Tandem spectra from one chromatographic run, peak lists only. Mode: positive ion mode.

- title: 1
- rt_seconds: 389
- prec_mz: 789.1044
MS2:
mz 129.1039 intens 1.000
mz 136.0767 intens 0.417
mz 110.0726 intens 0.311
mz 120.0827 intens 0.276
mz 159.0924 intens 0.244
mz 215.1419 intens 0.163
mz 259.0961 intens 0.150
mz 130.0657 intens 0.149
mz 240.1371 intens 0.143
mz 130.1080 intens 0.130
mz 201.1257 intens 0.125
mz 223.1126 intens 0.123
mz 183.1503 intens 0.120
mz 213.0910 intens 0.116
mz 167.0856 intens 0.116
mz 195.1163 intens 0.112
mz 199.0740 intens 0.112
mz 173.1299 intens 0.109
mz 102.0565 intens 0.105
mz 155.0843 intens 0.104
mz 186.1247 intens 0.101
mz 101.0735 intens 0.099
mz 189.0899 intens 0.099
mz 231.1228 intens 0.097
mz 132.0815 intens 0.096
mz 185.0939 intens 0.096
mz 201.0909 intens 0.092
mz 187.1451 intens 0.090

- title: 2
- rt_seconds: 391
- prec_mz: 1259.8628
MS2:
mz 120.0788 intens 1.000
mz 284.1212 intens 0.782
mz 129.1013 intens 0.676
mz 136.0740 intens 0.673
mz 110.0705 intens 0.436
mz 189.1212 intens 0.382
mz 226.1190 intens 0.269
mz 240.0964 intens 0.264
mz 219.1072 intens 0.246
mz 656.8386 intens 0.242
mz 191.1174 intens 0.237
mz 684.6051 intens 0.237
mz 185.0898 intens 0.219
mz 104.0530 intens 0.213
mz 649.3384 intens 0.209
mz 249.1550 intens 0.196
mz 913.1414 intens 0.189
mz 203.1003 intens 0.188
mz 656.5834 intens 0.178
mz 713.3834 intens 0.174
mz 157.1315 intens 0.168
mz 200.0993 intens 0.168
mz 183.1462 intens 0.165
mz 201.1211 intens 0.163
mz 173.1271 intens 0.161
mz 216.0983 intens 0.161
mz 581.2789 intens 0.159
mz 397.2071 intens 0.154

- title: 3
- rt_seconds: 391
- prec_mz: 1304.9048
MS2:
mz 120.0795 intens 1.000
mz 284.1219 intens 0.881
mz 129.1015 intens 0.846
mz 136.0746 intens 0.746
mz 189.1207 intens 0.473
mz 110.0694 intens 0.449
mz 656.5936 intens 0.327
mz 183.1461 intens 0.325
mz 730.8829 intens 0.314
mz 191.1161 intens 0.298
mz 129.0644 intens 0.295
mz 200.0991 intens 0.291
mz 226.1180 intens 0.290
mz 912.8148 intens 0.288
mz 685.3593 intens 0.284
mz 684.8633 intens 0.262
mz 685.1042 intens 0.261
mz 201.1230 intens 0.258
mz 369.2121 intens 0.247
mz 913.4708 intens 0.243
mz 219.1125 intens 0.241
mz 875.1108 intens 0.236
mz 240.0980 intens 0.234
mz 185.0883 intens 0.215
mz 302.2022 intens 0.207
mz 913.1439 intens 0.201
mz 418.2030 intens 0.191
mz 226.1542 intens 0.180

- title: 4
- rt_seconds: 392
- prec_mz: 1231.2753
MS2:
mz 120.0776 intens 1.000
mz 284.1165 intens 0.673
mz 129.0994 intens 0.648
mz 136.0736 intens 0.583
mz 226.1126 intens 0.309
mz 684.8459 intens 0.286
mz 143.1162 intens 0.276
mz 240.0922 intens 0.244
mz 110.0688 intens 0.227
mz 189.1188 intens 0.217
mz 141.0995 intens 0.204
mz 656.5777 intens 0.201
mz 201.1191 intens 0.200
mz 397.1989 intens 0.187
mz 656.3251 intens 0.186
mz 102.0516 intens 0.184
mz 121.0819 intens 0.181
mz 115.0838 intens 0.176
mz 183.1431 intens 0.175
mz 324.1211 intens 0.165
mz 185.1257 intens 0.164
mz 200.0992 intens 0.164
mz 203.0979 intens 0.163
mz 226.1490 intens 0.163
mz 104.0528 intens 0.160
mz 101.0689 intens 0.157
mz 685.1061 intens 0.145
mz 285.1208 intens 0.143

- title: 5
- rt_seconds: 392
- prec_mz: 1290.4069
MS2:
mz 120.0777 intens 1.000
mz 129.0998 intens 0.995
mz 136.0718 intens 0.584
mz 284.1174 intens 0.558
mz 189.1175 intens 0.452
mz 110.0688 intens 0.383
mz 226.1483 intens 0.347
mz 226.1138 intens 0.313
mz 684.8497 intens 0.311
mz 875.0963 intens 0.287
mz 191.1164 intens 0.281
mz 219.1050 intens 0.262
mz 913.1172 intens 0.232
mz 141.0979 intens 0.227
mz 285.1245 intens 0.226
mz 704.3588 intens 0.225
mz 731.3760 intens 0.219
mz 237.1294 intens 0.202
mz 242.1441 intens 0.198
mz 842.0879 intens 0.198
mz 104.0505 intens 0.196
mz 211.1374 intens 0.196
mz 649.5779 intens 0.195
mz 132.1000 intens 0.193
mz 266.1601 intens 0.191
mz 369.2099 intens 0.191
mz 201.1164 intens 0.190
mz 143.0818 intens 0.189

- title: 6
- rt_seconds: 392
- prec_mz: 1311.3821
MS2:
mz 120.0780 intens 1.000
mz 284.1176 intens 0.746
mz 129.0999 intens 0.617
mz 136.0722 intens 0.614
mz 110.0683 intens 0.465
mz 974.5111 intens 0.398
mz 950.4852 intens 0.354
mz 656.5756 intens 0.349
mz 685.0970 intens 0.322
mz 143.1148 intens 0.320
mz 656.8296 intens 0.318
mz 226.1484 intens 0.312
mz 189.1192 intens 0.309
mz 137.0750 intens 0.279
mz 226.1120 intens 0.274
mz 240.0922 intens 0.273
mz 324.1190 intens 0.245
mz 913.1378 intens 0.245
mz 285.1173 intens 0.242
mz 247.1040 intens 0.236
mz 730.8725 intens 0.236
mz 731.1285 intens 0.228
mz 191.1144 intens 0.227
mz 370.1962 intens 0.221
mz 217.1278 intens 0.220
mz 347.1592 intens 0.200
mz 141.0985 intens 0.199
mz 115.0841 intens 0.198

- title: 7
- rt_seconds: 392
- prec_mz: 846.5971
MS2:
mz 136.0723 intens 1.000
mz 129.0981 intens 0.951
mz 237.1276 intens 0.951
mz 120.0770 intens 0.556
mz 159.0875 intens 0.532
mz 166.0827 intens 0.482
mz 451.2516 intens 0.430
mz 110.0681 intens 0.417
mz 253.1125 intens 0.356
mz 187.1391 intens 0.294
mz 215.1324 intens 0.242
mz 186.1195 intens 0.235
mz 673.3080 intens 0.226
mz 352.1886 intens 0.214
mz 220.1022 intens 0.210
mz 350.2107 intens 0.210
mz 183.1417 intens 0.209
mz 226.1173 intens 0.200
mz 672.8062 intens 0.199
mz 143.0760 intens 0.192
mz 216.0906 intens 0.191
mz 166.0560 intens 0.186
mz 241.0742 intens 0.186
mz 209.1355 intens 0.182
mz 130.0610 intens 0.175
mz 242.1389 intens 0.175
mz 173.1234 intens 0.174
mz 217.0779 intens 0.172

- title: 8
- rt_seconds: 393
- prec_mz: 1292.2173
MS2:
mz 129.0985 intens 1.000
mz 120.0778 intens 0.828
mz 136.0723 intens 0.648
mz 284.1163 intens 0.636
mz 189.1179 intens 0.357
mz 219.1053 intens 0.352
mz 656.5791 intens 0.298
mz 143.1134 intens 0.288
mz 713.1216 intens 0.286
mz 185.0841 intens 0.242
mz 369.2033 intens 0.240
mz 974.1668 intens 0.223
mz 730.8701 intens 0.220
mz 684.6060 intens 0.216
mz 186.1221 intens 0.213
mz 649.8171 intens 0.210
mz 204.0831 intens 0.205
mz 302.1977 intens 0.204
mz 684.8531 intens 0.200
mz 137.0747 intens 0.198
mz 678.0933 intens 0.198
mz 936.1536 intens 0.195
mz 656.8309 intens 0.193
mz 632.3122 intens 0.192
mz 216.0944 intens 0.189
mz 469.2137 intens 0.189
mz 613.3564 intens 0.189
mz 716.9315 intens 0.189

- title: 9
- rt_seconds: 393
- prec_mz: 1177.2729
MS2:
mz 129.0995 intens 1.000
mz 120.0785 intens 0.935
mz 1047.5923 intens 0.338
mz 823.4960 intens 0.281
mz 889.0199 intens 0.270
mz 136.0734 intens 0.257
mz 356.1403 intens 0.250
mz 823.9993 intens 0.245
mz 889.5157 intens 0.242
mz 242.1456 intens 0.240
mz 716.9352 intens 0.218
mz 1047.0818 intens 0.208
mz 284.1176 intens 0.205
mz 1048.0890 intens 0.196
mz 630.9042 intens 0.188
mz 244.0895 intens 0.186
mz 259.1041 intens 0.184
mz 716.4326 intens 0.184
mz 1048.5790 intens 0.184
mz 101.0689 intens 0.181
mz 216.0947 intens 0.181
mz 997.0618 intens 0.181
mz 469.2180 intens 0.173
mz 656.3309 intens 0.171
mz 102.0523 intens 0.165
mz 824.5045 intens 0.164
mz 187.0666 intens 0.162
mz 624.8177 intens 0.160

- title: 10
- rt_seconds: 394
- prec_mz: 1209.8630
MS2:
mz 120.0785 intens 1.000
mz 129.0994 intens 0.921
mz 284.1169 intens 0.679
mz 136.0730 intens 0.615
mz 219.1086 intens 0.310
mz 656.8312 intens 0.270
mz 731.1313 intens 0.255
mz 189.1204 intens 0.251
mz 842.0834 intens 0.243
mz 110.0695 intens 0.224
mz 656.5817 intens 0.224
mz 101.0699 intens 0.219
mz 266.1540 intens 0.218
mz 249.1538 intens 0.217
mz 685.1028 intens 0.214
mz 201.1203 intens 0.210
mz 324.1234 intens 0.210
mz 226.1149 intens 0.209
mz 730.8817 intens 0.202
mz 657.0901 intens 0.201
mz 129.0625 intens 0.196
mz 842.4172 intens 0.189
mz 200.1008 intens 0.181
mz 231.0948 intens 0.181
mz 121.0807 intens 0.178
mz 143.1152 intens 0.177
mz 390.2100 intens 0.176
mz 564.2772 intens 0.175

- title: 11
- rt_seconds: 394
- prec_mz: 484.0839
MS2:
mz 158.9737 intens 1.000
mz 275.0339 intens 0.523
mz 129.0678 intens 0.443
mz 160.9713 intens 0.378
mz 249.0002 intens 0.319
mz 247.0047 intens 0.246
mz 276.0323 intens 0.234
mz 277.0329 intens 0.216
mz 212.0310 intens 0.206
mz 162.9660 intens 0.181
mz 214.0303 intens 0.176
mz 159.9778 intens 0.174
mz 192.0513 intens 0.137
mz 160.9977 intens 0.124
mz 449.1687 intens 0.122
mz 146.0432 intens 0.120
mz 156.0251 intens 0.114
mz 158.9976 intens 0.112
mz 141.0158 intens 0.109
mz 423.2223 intens 0.105
mz 161.1264 intens 0.102
mz 267.9280 intens 0.100
mz 289.0518 intens 0.100
mz 348.9655 intens 0.100
mz 393.9295 intens 0.100
mz 259.0325 intens 0.099
mz 239.0571 intens 0.097
mz 121.0951 intens 0.095

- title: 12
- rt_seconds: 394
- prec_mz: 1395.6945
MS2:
mz 120.0786 intens 1.000
mz 136.0730 intens 0.956
mz 284.1201 intens 0.691
mz 189.1198 intens 0.671
mz 129.0994 intens 0.625
mz 730.8737 intens 0.509
mz 912.4693 intens 0.434
mz 684.8506 intens 0.380
mz 226.1510 intens 0.351
mz 656.5794 intens 0.347
mz 167.0784 intens 0.333
mz 656.3332 intens 0.326
mz 242.1464 intens 0.302
mz 369.2082 intens 0.302
mz 713.3836 intens 0.302
mz 226.1120 intens 0.300
mz 110.0694 intens 0.285
mz 171.1093 intens 0.280
mz 200.0999 intens 0.280
mz 685.0980 intens 0.279
mz 785.6476 intens 0.279
mz 132.0981 intens 0.268
mz 156.0444 intens 0.261
mz 656.8287 intens 0.260
mz 731.1297 intens 0.253
mz 767.6486 intens 0.251
mz 157.1300 intens 0.250
mz 185.1650 intens 0.250

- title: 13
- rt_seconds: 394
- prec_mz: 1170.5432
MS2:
mz 129.1000 intens 1.000
mz 120.0784 intens 0.954
mz 136.0729 intens 0.481
mz 201.1189 intens 0.386
mz 110.0690 intens 0.383
mz 226.1502 intens 0.375
mz 189.1198 intens 0.365
mz 730.8848 intens 0.260
mz 219.1080 intens 0.250
mz 284.1194 intens 0.250
mz 684.8574 intens 0.246
mz 397.2051 intens 0.243
mz 191.1131 intens 0.226
mz 143.1171 intens 0.224
mz 185.1243 intens 0.205
mz 678.1176 intens 0.202
mz 231.0930 intens 0.201
mz 212.1315 intens 0.194
mz 656.3361 intens 0.194
mz 581.2772 intens 0.190
mz 102.0533 intens 0.187
mz 656.8279 intens 0.187
mz 731.1349 intens 0.183
mz 200.1004 intens 0.172
mz 685.1014 intens 0.171
mz 211.1374 intens 0.168
mz 226.1148 intens 0.168
mz 101.0678 intens 0.165

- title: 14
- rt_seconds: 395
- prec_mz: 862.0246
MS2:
mz 129.1000 intens 1.000
mz 110.0687 intens 0.187
mz 120.0782 intens 0.168
mz 136.0719 intens 0.144
mz 201.0834 intens 0.137
mz 215.1337 intens 0.135
mz 173.0862 intens 0.129
mz 229.1133 intens 0.122
mz 244.1267 intens 0.121
mz 115.0843 intens 0.121
mz 173.1254 intens 0.120
mz 241.0768 intens 0.119
mz 104.0508 intens 0.117
mz 225.1180 intens 0.115
mz 259.0871 intens 0.109
mz 201.1198 intens 0.109
mz 155.1161 intens 0.100
mz 159.0861 intens 0.097
mz 180.1112 intens 0.094
mz 223.1496 intens 0.094
mz 289.0792 intens 0.094
mz 197.1222 intens 0.092
mz 240.1300 intens 0.092
mz 102.0524 intens 0.085
mz 257.1893 intens 0.085
mz 226.1152 intens 0.083
mz 227.1134 intens 0.082
mz 147.0732 intens 0.082

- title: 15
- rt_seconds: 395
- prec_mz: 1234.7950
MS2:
mz 120.0782 intens 1.000
mz 129.0995 intens 0.971
mz 136.0721 intens 0.852
mz 284.1180 intens 0.660
mz 189.1196 intens 0.536
mz 226.1141 intens 0.394
mz 110.0691 intens 0.387
mz 730.8849 intens 0.375
mz 325.1835 intens 0.291
mz 912.7964 intens 0.282
mz 183.1449 intens 0.274
mz 219.1080 intens 0.256
mz 169.0939 intens 0.255
mz 191.1133 intens 0.243
mz 143.1169 intens 0.240
mz 226.1506 intens 0.231
mz 201.1180 intens 0.229
mz 200.0973 intens 0.218
mz 685.1043 intens 0.218
mz 216.0916 intens 0.216
mz 240.0918 intens 0.212
mz 132.0982 intens 0.199
mz 582.2870 intens 0.195
mz 656.8301 intens 0.189
mz 369.2046 intens 0.188
mz 818.3984 intens 0.188
mz 684.8491 intens 0.187
mz 185.1241 intens 0.182

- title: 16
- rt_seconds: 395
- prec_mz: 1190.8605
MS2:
mz 120.0778 intens 1.000
mz 129.0997 intens 0.898
mz 136.0724 intens 0.776
mz 189.1181 intens 0.639
mz 110.0691 intens 0.604
mz 284.1193 intens 0.587
mz 656.8268 intens 0.467
mz 191.1149 intens 0.368
mz 397.1995 intens 0.364
mz 201.1196 intens 0.363
mz 656.5757 intens 0.349
mz 226.1502 intens 0.342
mz 132.0988 intens 0.324
mz 219.1088 intens 0.291
mz 713.1183 intens 0.281
mz 912.8104 intens 0.280
mz 173.1238 intens 0.268
mz 231.0958 intens 0.267
mz 369.2035 intens 0.262
mz 730.8734 intens 0.250
mz 183.1102 intens 0.247
mz 183.1437 intens 0.244
mz 240.0938 intens 0.223
mz 684.8555 intens 0.220
mz 143.1127 intens 0.219
mz 103.0521 intens 0.219
mz 198.1233 intens 0.218
mz 102.0523 intens 0.217

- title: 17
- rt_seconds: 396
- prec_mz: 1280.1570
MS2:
mz 120.0779 intens 1.000
mz 129.0992 intens 0.799
mz 136.0723 intens 0.751
mz 284.1187 intens 0.624
mz 110.0687 intens 0.358
mz 226.1494 intens 0.295
mz 189.1193 intens 0.292
mz 191.1140 intens 0.271
mz 173.1240 intens 0.224
mz 632.0658 intens 0.214
mz 912.7949 intens 0.214
mz 213.1552 intens 0.206
mz 913.1237 intens 0.206
mz 684.8526 intens 0.205
mz 143.1145 intens 0.200
mz 203.0983 intens 0.199
mz 656.5809 intens 0.197
mz 730.8784 intens 0.193
mz 115.0838 intens 0.188
mz 201.1185 intens 0.185
mz 213.0825 intens 0.182
mz 285.1167 intens 0.178
mz 684.5982 intens 0.175
mz 244.0893 intens 0.175
mz 226.1134 intens 0.174
mz 266.1545 intens 0.172
mz 141.0988 intens 0.170
mz 231.0932 intens 0.167

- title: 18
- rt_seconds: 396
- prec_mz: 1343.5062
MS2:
mz 120.0785 intens 1.000
mz 284.1198 intens 0.922
mz 129.0990 intens 0.741
mz 136.0732 intens 0.653
mz 189.1199 intens 0.457
mz 974.1647 intens 0.393
mz 684.8485 intens 0.336
mz 110.0707 intens 0.331
mz 185.1241 intens 0.310
mz 226.1504 intens 0.298
mz 875.1061 intens 0.295
mz 157.1308 intens 0.291
mz 285.1237 intens 0.265
mz 132.0982 intens 0.264
mz 200.1014 intens 0.264
mz 240.0929 intens 0.261
mz 656.3401 intens 0.259
mz 143.1147 intens 0.252
mz 684.5999 intens 0.237
mz 152.0538 intens 0.230
mz 649.3353 intens 0.230
mz 912.4568 intens 0.229
mz 102.0522 intens 0.218
mz 730.8867 intens 0.218
mz 302.2003 intens 0.212
mz 242.1396 intens 0.209
mz 683.3268 intens 0.209
mz 171.1092 intens 0.206

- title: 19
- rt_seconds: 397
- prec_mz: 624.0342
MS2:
mz 622.0326 intens 1.000
mz 540.0084 intens 0.129
mz 477.9896 intens 0.058
mz 393.9708 intens 0.042

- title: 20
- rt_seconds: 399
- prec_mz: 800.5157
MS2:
mz 129.1049 intens 1.000
mz 110.0742 intens 0.804
mz 120.0843 intens 0.568
mz 159.0950 intens 0.488
mz 136.0792 intens 0.346
mz 185.1693 intens 0.333
mz 209.1071 intens 0.226
mz 212.1089 intens 0.216
mz 141.1059 intens 0.210
mz 201.1278 intens 0.184
mz 211.1499 intens 0.174
mz 169.1019 intens 0.156
mz 183.1549 intens 0.153
mz 186.1280 intens 0.151
mz 130.0682 intens 0.141
mz 213.1638 intens 0.141
mz 157.1030 intens 0.139
mz 240.1417 intens 0.131
mz 132.0854 intens 0.130
mz 270.1523 intens 0.126
mz 654.3779 intens 0.126
mz 171.1175 intens 0.124
mz 169.1371 intens 0.123
mz 767.4597 intens 0.122
mz 298.1475 intens 0.122
mz 187.1132 intens 0.121
mz 216.1389 intens 0.120
mz 173.1326 intens 0.120

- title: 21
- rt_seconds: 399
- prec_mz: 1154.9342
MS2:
mz 129.1054 intens 1.000
mz 120.0844 intens 0.787
mz 136.0787 intens 0.493
mz 284.1307 intens 0.457
mz 183.1536 intens 0.446
mz 656.6165 intens 0.360
mz 226.1608 intens 0.348
mz 110.0739 intens 0.347
mz 159.0962 intens 0.297
mz 226.1235 intens 0.254
mz 185.1341 intens 0.222
mz 191.1250 intens 0.221
mz 189.1260 intens 0.218
mz 130.0684 intens 0.215
mz 656.8571 intens 0.212
mz 185.1695 intens 0.206
mz 201.1282 intens 0.201
mz 631.8392 intens 0.189
mz 171.1162 intens 0.174
mz 173.1355 intens 0.169
mz 684.8826 intens 0.166
mz 272.1302 intens 0.164
mz 657.1119 intens 0.154
mz 231.1284 intens 0.146
mz 730.9150 intens 0.145
mz 813.1218 intens 0.145
mz 143.1196 intens 0.144
mz 213.0923 intens 0.140

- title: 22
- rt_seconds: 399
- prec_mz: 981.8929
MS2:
mz 129.1065 intens 1.000
mz 120.0836 intens 0.400
mz 169.1382 intens 0.319
mz 159.0953 intens 0.297
mz 430.2173 intens 0.277
mz 201.1285 intens 0.268
mz 186.0924 intens 0.244
mz 104.0544 intens 0.242
mz 286.1490 intens 0.233
mz 186.1341 intens 0.232
mz 141.1065 intens 0.212
mz 299.1446 intens 0.207
mz 279.1190 intens 0.193
mz 136.0781 intens 0.191
mz 401.1780 intens 0.186
mz 173.0952 intens 0.181
mz 212.1099 intens 0.181
mz 283.1923 intens 0.181
mz 228.1406 intens 0.179
mz 360.1660 intens 0.178
mz 262.1279 intens 0.175
mz 197.1341 intens 0.174
mz 143.1216 intens 0.173
mz 101.0755 intens 0.170
mz 200.1123 intens 0.170
mz 316.1720 intens 0.165
mz 171.1547 intens 0.163
mz 200.1443 intens 0.163

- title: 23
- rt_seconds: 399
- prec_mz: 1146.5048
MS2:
mz 120.0838 intens 1.000
mz 129.1055 intens 0.789
mz 136.0787 intens 0.493
mz 110.0745 intens 0.284
mz 231.1061 intens 0.249
mz 226.1600 intens 0.239
mz 266.1666 intens 0.228
mz 143.1199 intens 0.216
mz 132.1059 intens 0.201
mz 684.8943 intens 0.184
mz 240.1069 intens 0.179
mz 284.1321 intens 0.179
mz 197.1335 intens 0.166
mz 363.1718 intens 0.159
mz 213.1619 intens 0.156
mz 369.2238 intens 0.150
mz 191.1196 intens 0.148
mz 187.1478 intens 0.147
mz 226.1212 intens 0.142
mz 685.1347 intens 0.140
mz 841.7913 intens 0.135
mz 657.1179 intens 0.134
mz 804.7495 intens 0.130
mz 189.1290 intens 0.130
mz 183.1528 intens 0.129
mz 656.3561 intens 0.128
mz 649.3496 intens 0.125
mz 678.1489 intens 0.124

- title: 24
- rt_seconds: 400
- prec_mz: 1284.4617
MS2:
mz 120.0836 intens 1.000
mz 129.1051 intens 0.832
mz 284.1315 intens 0.518
mz 136.0785 intens 0.468
mz 110.0747 intens 0.453
mz 132.1045 intens 0.285
mz 189.1293 intens 0.222
mz 191.1227 intens 0.218
mz 213.1645 intens 0.218
mz 874.8331 intens 0.218
mz 141.1060 intens 0.217
mz 115.0886 intens 0.207
mz 183.1537 intens 0.207
mz 203.1084 intens 0.200
mz 152.0585 intens 0.189
mz 656.6076 intens 0.187
mz 226.1234 intens 0.186
mz 684.8791 intens 0.183
mz 211.1497 intens 0.182
mz 656.3660 intens 0.180
mz 169.1021 intens 0.178
mz 685.6320 intens 0.176
mz 249.1307 intens 0.175
mz 324.1393 intens 0.174
mz 198.1272 intens 0.173
mz 185.1345 intens 0.161
mz 143.1201 intens 0.157
mz 285.1326 intens 0.156

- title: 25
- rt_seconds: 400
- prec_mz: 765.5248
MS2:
mz 129.1050 intens 1.000
mz 120.0837 intens 0.517
mz 110.0733 intens 0.510
mz 136.0804 intens 0.291
mz 159.0945 intens 0.250
mz 201.1285 intens 0.224
mz 209.1074 intens 0.197
mz 212.1092 intens 0.188
mz 155.0859 intens 0.173
mz 213.1638 intens 0.161
mz 185.1705 intens 0.150
mz 216.1405 intens 0.148
mz 197.1345 intens 0.145
mz 181.1100 intens 0.142
mz 283.1487 intens 0.141
mz 284.1304 intens 0.135
mz 226.1241 intens 0.128
mz 298.1483 intens 0.127
mz 280.1461 intens 0.125
mz 121.0876 intens 0.124
mz 169.1020 intens 0.123
mz 195.1169 intens 0.118
mz 167.0862 intens 0.117
mz 186.0929 intens 0.117
mz 195.0860 intens 0.113
mz 249.1308 intens 0.112
mz 103.0561 intens 0.111
mz 654.3762 intens 0.106

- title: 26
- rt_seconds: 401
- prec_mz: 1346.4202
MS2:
mz 120.0835 intens 1.000
mz 129.1058 intens 0.550
mz 136.0791 intens 0.549
mz 284.1320 intens 0.472
mz 226.1259 intens 0.306
mz 169.0983 intens 0.288
mz 189.1277 intens 0.275
mz 684.8819 intens 0.243
mz 730.9124 intens 0.202
mz 110.0748 intens 0.189
mz 950.5288 intens 0.177
mz 240.0988 intens 0.176
mz 656.6094 intens 0.175
mz 912.8407 intens 0.170
mz 875.1617 intens 0.169
mz 143.1209 intens 0.167
mz 219.1186 intens 0.166
mz 157.1369 intens 0.162
mz 655.3538 intens 0.160
mz 685.3856 intens 0.160
mz 912.5130 intens 0.158
mz 632.0863 intens 0.157
mz 173.1314 intens 0.156
mz 581.3106 intens 0.156
mz 201.1266 intens 0.155
mz 656.8599 intens 0.154
mz 731.4017 intens 0.154
mz 226.1602 intens 0.147

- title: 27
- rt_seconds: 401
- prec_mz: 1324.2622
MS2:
mz 129.1049 intens 1.000
mz 120.0838 intens 0.828
mz 284.1330 intens 0.773
mz 136.0782 intens 0.495
mz 189.1282 intens 0.322
mz 285.1330 intens 0.233
mz 226.1257 intens 0.226
mz 219.1176 intens 0.225
mz 656.8557 intens 0.222
mz 132.1060 intens 0.216
mz 191.1236 intens 0.214
mz 200.1076 intens 0.209
mz 656.6168 intens 0.207
mz 266.1649 intens 0.204
mz 110.0728 intens 0.203
mz 242.1591 intens 0.202
mz 912.5016 intens 0.198
mz 183.1533 intens 0.190
mz 684.6311 intens 0.189
mz 217.0846 intens 0.185
mz 415.1635 intens 0.181
mz 974.5532 intens 0.174
mz 226.1603 intens 0.172
mz 436.9099 intens 0.172
mz 581.3062 intens 0.171
mz 685.1290 intens 0.169
mz 347.1844 intens 0.168
mz 623.3295 intens 0.167

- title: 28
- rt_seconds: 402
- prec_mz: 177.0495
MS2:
mz 149.0190 intens 1.000
mz 121.0258 intens 0.245
mz 122.0254 intens 0.113
mz 150.0208 intens 0.087
mz 93.0322 intens 0.062
mz 154.9405 intens 0.051
mz 131.9696 intens 0.050
mz 165.0673 intens 0.048
mz 133.9293 intens 0.046
mz 161.0871 intens 0.045

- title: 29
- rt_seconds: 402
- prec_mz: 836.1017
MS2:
mz 129.0992 intens 1.000
mz 120.0770 intens 0.928
mz 110.0680 intens 0.895
mz 136.0729 intens 0.709
mz 237.1284 intens 0.495
mz 213.0797 intens 0.478
mz 159.0868 intens 0.469
mz 240.1280 intens 0.393
mz 143.1155 intens 0.346
mz 284.1180 intens 0.329
mz 186.1194 intens 0.321
mz 201.1167 intens 0.311
mz 185.1598 intens 0.309
mz 130.0627 intens 0.291
mz 226.1494 intens 0.283
mz 185.0865 intens 0.275
mz 166.0563 intens 0.257
mz 171.1084 intens 0.251
mz 187.0659 intens 0.241
mz 173.0882 intens 0.239
mz 350.2097 intens 0.235
mz 155.0776 intens 0.223
mz 156.0734 intens 0.218
mz 101.0680 intens 0.206
mz 215.1339 intens 0.205
mz 227.0948 intens 0.204
mz 675.8638 intens 0.203
mz 149.0158 intens 0.196

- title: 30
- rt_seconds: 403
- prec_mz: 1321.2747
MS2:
mz 129.0995 intens 1.000
mz 120.0773 intens 0.961
mz 284.1170 intens 0.548
mz 136.0733 intens 0.470
mz 110.0682 intens 0.435
mz 913.1285 intens 0.365
mz 731.1319 intens 0.359
mz 656.5724 intens 0.314
mz 231.0897 intens 0.301
mz 189.1193 intens 0.291
mz 219.1061 intens 0.291
mz 226.1488 intens 0.289
mz 730.8752 intens 0.287
mz 183.1427 intens 0.286
mz 201.1181 intens 0.277
mz 684.5980 intens 0.263
mz 121.0813 intens 0.259
mz 656.8303 intens 0.251
mz 266.1605 intens 0.243
mz 200.0985 intens 0.242
mz 685.1022 intens 0.240
mz 132.0973 intens 0.237
mz 141.0973 intens 0.237
mz 211.1370 intens 0.234
mz 685.3444 intens 0.231
mz 226.1102 intens 0.223
mz 143.1149 intens 0.217
mz 369.2034 intens 0.217

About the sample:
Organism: Homo sapiens
MS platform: maXis
Study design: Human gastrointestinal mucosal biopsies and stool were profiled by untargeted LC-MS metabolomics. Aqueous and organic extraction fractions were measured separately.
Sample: material: gastrointestinal mucosal biopsy or stool; method: aqueous extract, maXis
Project: Human dataset
Tags: Human, Gastrointestinal tract
MassIVE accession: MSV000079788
